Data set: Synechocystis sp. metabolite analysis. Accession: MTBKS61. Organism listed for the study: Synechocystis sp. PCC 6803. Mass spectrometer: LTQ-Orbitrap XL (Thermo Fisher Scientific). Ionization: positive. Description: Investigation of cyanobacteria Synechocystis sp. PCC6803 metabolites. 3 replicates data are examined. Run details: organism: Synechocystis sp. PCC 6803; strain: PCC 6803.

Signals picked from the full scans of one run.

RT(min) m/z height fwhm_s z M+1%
5.63 577.2770 3.5e4 11 - -
5.67 842.5624 9.5e4 89 1 55
5.67 839.4637 8.7e4 17 - -
5.67 411.2029 7.8e4 23 2 46
5.67 861.4451 5.4e4 20 - -
5.67 997.5963 5.3e4 38 - -
5.67 300.2895 5.2e4 17 - -
5.67 739.4496 4.7e4 11 - -
5.67 369.3586 4.6e4 11 - -
5.67 762.5000 4.6e4 14 - -
5.67 810.4400 4.1e4 64 2 84
5.72 440.3844 2.4e5 17 1 25
5.72 162.0761 2.1e5 14 - -
5.72 424.2175 1.2e5 17 - -
5.72 571.2877 8.5e4 17 1 29
5.72 1361.2611 8.3e4 104 - -
5.72 469.2753 5.2e4 12 - -
5.72 681.4055 5.1e4 17 - -
5.77 1082.5598 2.2e5 40 1 47
5.77 260.1491 8.9e4 17 - -
5.77 233.1131 7.8e4 12 - -
5.77 266.2325 7.7e4 86 - -
5.77 242.1386 7.6e4 20 - -
5.77 315.2640 7.5e4 17 - -
5.77 344.1815 5.5e4 15 - -
5.77 200.1452 4.4e4 12 - -
5.77 872.4855 4.2e4 15 - -
5.77 1709.9693 3.9e4 64 - -
5.82 1228.6900 7.3e4 38 1 41
5.82 314.3051 7.1e4 15 - -
5.82 844.5792 6.4e4 61 1 50
5.82 446.3485 6.0e4 17 - -
5.82 613.4421 5.7e4 14 - -
5.82 767.4354 5.7e4 14 - -
5.82 408.3582 5.0e4 29 - -
5.82 288.2896 5.0e4 20 - -
5.82 245.2029 4.3e4 25 - -
5.82 827.4635 3.7e4 12 - -
5.82 563.3428 3.5e4 20 - -
5.87 830.4746 1.4e5 15 - -
5.87 255.1073 1.3e5 14 - -
5.87 209.2012 9.9e4 15 - -
5.87 1100.5704 8.1e4 32 1 53
5.87 854.4178 5.1e4 12 - -
5.87 450.4050 4.8e4 30 - -
5.87 586.4313 4.7e4 19 - -
5.87 846.5947 4.6e4 52 1 77
5.87 698.4326 4.5e4 23 - -
5.87 664.3114 3.5e4 12 - -
5.87 844.4902 3.4e4 14 - -
5.87 272.2583 3.4e4 32 - -
5.91 430.2432 1.1e5 18 - -
5.91 1066.5644 8.1e4 19 - -
5.91 434.3738 8.0e4 29 - -
5.91 426.4051 7.4e4 17 - -
5.91 432.3582 5.8e4 32 - -
5.91 378.0455 5.6e4 91 - -
5.91 846.4501 5.4e4 25 - -
5.91 448.3895 4.6e4 28 - -
5.91 314.2688 4.1e4 17 - -
5.91 1123.6290 3.6e4 98 - -
5.96 674.3631 1.8e5 21 2 76
5.96 1004.4998 1.4e5 21 1 41
5.96 693.3457 1.3e5 21 1 32
5.96 725.4430 1.3e5 18 1 37
5.96 1464.7971 1.1e5 14 2 149
5.96 843.4537 8.6e4 61 - -
5.96 385.3422 8.0e4 20 - -
5.96 696.4164 8.0e4 29 1 38
5.96 457.3636 6.4e4 18 - -
5.96 817.4434 5.4e4 14 - -
5.96 1738.9582 4.8e4 25 - -
5.96 672.4407 4.6e4 18 - -
5.96 672.3873 4.4e4 17 - -
5.96 1048.5360 4.1e4 18 - -
5.96 672.3955 3.9e4 21 - -
5.96 1066.6388 3.8e4 43 - -
5.96 374.3262 3.6e4 31 - -
5.96 771.3885 3.5e4 19 3 123
6.03 339.1830 2.5e5 26 2 45
6.03 700.4478 2.4e5 21 1 35
6.03 412.3895 1.8e5 20 - -
6.03 784.3975 1.7e5 18 1 37
6.03 632.3397 1.6e5 18 1 36
6.03 800.5518 1.6e5 23 1 41
6.03 413.3483 1.4e5 18 - -
6.03 355.1580 1.3e5 26 2 40
6.03 666.3747 1.2e5 18 2 71
6.03 1014.6939 1.2e5 15 - -
6.03 818.4213 1.1e5 15 - -
6.03 1981.1815 7.9e4 14 1 116
6.03 325.1127 7.6e4 15 - -
6.03 714.4273 7.6e4 18 - -
6.03 810.4855 7.0e4 18 - -
6.03 756.4197 5.7e4 18 - -
6.03 301.2847 4.5e4 15 - -
6.03 739.3421 4.5e4 23 - -
6.03 503.3147 4.5e4 15 - -
6.03 340.1820 4.5e4 18 - -
6.03 1291.7615 4.3e4 21 - -
6.09 829.5939 1.5e5 21 1 58
6.09 694.4007 9.4e4 15 - -
6.09 1007.3140 8.7e4 21 3 154
6.09 1214.0897 6.1e4 18 3 203
6.09 1502.9579 5.9e4 26 - -
6.09 384.3106 5.8e4 15 - -
6.09 410.3738 5.3e4 21 - -
6.09 1324.7831 5.3e4 15 1 116
6.09 1008.6508 5.2e4 32 - -
6.09 1516.9710 4.5e4 23 - -
6.09 739.4590 4.4e4 20 - -
6.09 1504.9327 3.9e4 32 1 122
6.16 670.4009 2.5e5 21 1 35
6.16 1493.4406 1.8e5 29 2 165
6.16 1001.6384 1.7e5 23 3 164
6.16 653.3743 1.6e5 21 1 44
6.16 418.3524 1.1e5 21 - -
6.16 319.1974 6.5e4 14 - -
6.16 329.2685 5.7e4 13 - -
6.16 873.5833 5.1e4 16 - -
6.16 1128.5919 4.7e4 17 - -
6.16 1016.9920 3.5e4 20 3 103
6.21 615.1796 1.2e5 19 1 43
6.21 1003.2901 1.2e5 26 3 199
6.21 675.3561 1.2e5 16 - -
6.21 330.1658 7.5e4 13 - -
6.21 491.3213 7.2e4 17 - -
6.21 235.1866 6.8e4 47 - -
6.21 562.8375 5.1e4 91 - -
6.21 1009.2976 4.8e4 26 3 107
6.21 1159.5901 4.4e4 28 - -
6.21 1034.5199 4.0e4 12 - -
6.21 990.2106 3.8e4 19 1 65
6.21 1008.6121 3.8e4 35 3 202
6.26 358.1607 8.9e4 16 - -
6.26 817.5502 8.8e4 47 - -
6.26 432.3681 8.6e4 22 - -
6.26 1098.5546 8.1e4 46 - -
6.26 928.5478 7.9e4 16 1 46
6.26 342.2636 6.3e4 15 - -
6.26 1154.5714 6.0e4 56 1 79
6.26 1502.4553 4.9e4 32 - -
6.26 1516.4695 4.4e4 23 - -
6.26 1010.9815 4.3e4 29 3 182
6.26 886.5895 4.1e4 35 - -
6.26 1214.7201 3.9e4 15 - -
6.26 891.4410 3.9e4 42 - -
6.26 541.9481 3.5e4 82 - -
6.31 415.1975 1.7e5 40 - -
6.31 411.4538 6.5e4 47 - -
6.31 830.4563 5.9e4 18 - -
6.31 621.2919 4.6e4 44 - -
6.31 411.7042 3.9e4 26 - -
6.31 1362.2636 3.9e4 91 - -
6.31 1136.5597 3.7e4 26 1 71
6.31 415.9492 3.7e4 24 - -
6.31 616.3626 3.4e4 18 - -
6.35 574.3520 1.3e5 18 1 30
6.35 1158.5940 1.3e5 35 - -
6.35 785.4364 9.5e4 18 1 43
6.35 1178.5694 8.9e4 23 1 50
6.35 282.2215 5.7e4 159 - -
6.35 644.3851 3.7e4 18 - -
6.40 553.2610 2.0e5 71 - -
6.40 816.5467 1.9e5 47 - -
6.40 1138.5764 1.5e5 36 - -
6.40 920.5948 7.1e4 39 1 41
6.40 768.4389 6.3e4 18 1 45
6.40 1360.7594 5.6e4 88 - -
6.40 885.6049 5.4e4 27 - -
6.40 991.2907 5.3e4 29 3 136
6.40 832.5415 4.9e4 57 - -
6.40 561.3562 4.5e4 12 - -
6.40 914.5331 4.5e4 15 - -
6.40 582.3181 4.0e4 15 - -
6.40 224.1856 4.0e4 70 - -
6.40 1099.5580 3.9e4 46 - -
6.40 810.9420 3.7e4 21 - -
6.40 860.5729 3.6e4 76 - -
6.40 1140.5867 3.6e4 45 - -
6.40 1102.5877 3.6e4 26 - -
6.40 1486.9341 3.4e4 15 - -
6.45 178.0354 1.8e5 279 - -
6.45 586.6348 7.1e4 82 - -
6.45 415.6989 7.0e4 53 - -
6.45 890.4782 5.0e4 18 - -
6.45 441.6780 3.8e4 18 - -
6.50 212.1181 1.5e5 15 - -
6.50 934.5734 7.3e4 21 1 50
6.50 752.4438 5.7e4 42 1 49
6.50 839.4637 3.5e4 15 - -
6.55 748.4841 1.9e5 18 1 39
6.55 229.0818 1.7e5 15 - -
6.55 548.6033 7.1e4 27 - -
6.55 1361.7624 6.6e4 85 - -
6.60 416.2276 1.3e5 15 1 19
6.60 578.3910 7.7e4 18 1 39
6.60 553.9298 7.0e4 72 - -
6.60 306.0616 6.2e4 21 - -
6.60 692.4215 5.5e4 18 - -
